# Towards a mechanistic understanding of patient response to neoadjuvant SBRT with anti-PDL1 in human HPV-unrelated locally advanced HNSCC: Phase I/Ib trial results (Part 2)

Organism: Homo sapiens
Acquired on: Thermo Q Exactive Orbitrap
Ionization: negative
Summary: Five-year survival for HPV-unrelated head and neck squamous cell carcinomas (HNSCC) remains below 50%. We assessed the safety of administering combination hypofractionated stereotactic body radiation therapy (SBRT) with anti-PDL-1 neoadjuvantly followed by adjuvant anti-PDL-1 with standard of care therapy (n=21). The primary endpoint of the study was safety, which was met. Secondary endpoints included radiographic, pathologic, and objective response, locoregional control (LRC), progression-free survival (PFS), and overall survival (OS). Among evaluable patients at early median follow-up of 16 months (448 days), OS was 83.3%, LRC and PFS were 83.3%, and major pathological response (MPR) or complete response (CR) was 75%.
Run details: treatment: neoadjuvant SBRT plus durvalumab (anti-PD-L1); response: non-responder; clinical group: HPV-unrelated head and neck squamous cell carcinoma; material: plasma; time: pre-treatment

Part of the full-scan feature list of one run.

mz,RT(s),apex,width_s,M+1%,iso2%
117.019,60,1.0e4,20,-,-
83.995,60,5.9e3,20,-,-
131.070,61,3.7e4,14,-,-
144.998,61,2.4e4,24,-,-
134.972,61,1.9e4,9,-,-
175.024,61,6.4e3,6,-,-
132.019,61,1.3e4,47,-,-
167.056,62,5.6e3,8,-,-
144.029,62,4.4e3,8,-,-
290.775,62,4.3e3,10,-,-
112.026,62,4.1e3,5,-,-
131.983,62,8.8e3,18,-,-
157.061,62,8.4e3,53,-,-
106.003,62,6.3e3,18,-,-
240.981,62,6.0e3,14,-,-
153.091,62,5.1e3,8,-,-
158.035,62,5.0e3,24,-,-
172.993,63,9.0e4,27,-,-
162.967,63,4.1e4,14,-,-
295.807,63,2.8e4,55,-,-
150.946,63,8.4e3,34,-,-
123.008,63,6.1e3,31,-,-
237.871,63,5.9e3,5,-,-
222.976,63,5.8e3,7,-,-
156.998,63,5.2e3,6,-,-
159.981,63,4.8e3,5,-,-
170.056,63,1.1e4,51,-,-
120.953,63,8.0e3,23,-,-
146.071,63,6.2e3,10,-,-
180.965,63,5.4e3,11,-,-
68.994,63,4.2e3,4,-,-
163.025,64,6.5e3,31,-,-
115.002,64,5.5e3,7,-,-
149.034,64,9.3e3,25,-,-
225.061,64,4.8e3,4,-,-
225.016,64,4.5e3,4,-,-
354.083,65,5.2e4,4,16,-
137.023,65,1.1e4,20,-,-
76.011,65,5.8e3,20,-,-
167.045,65,5.7e3,32,-,-
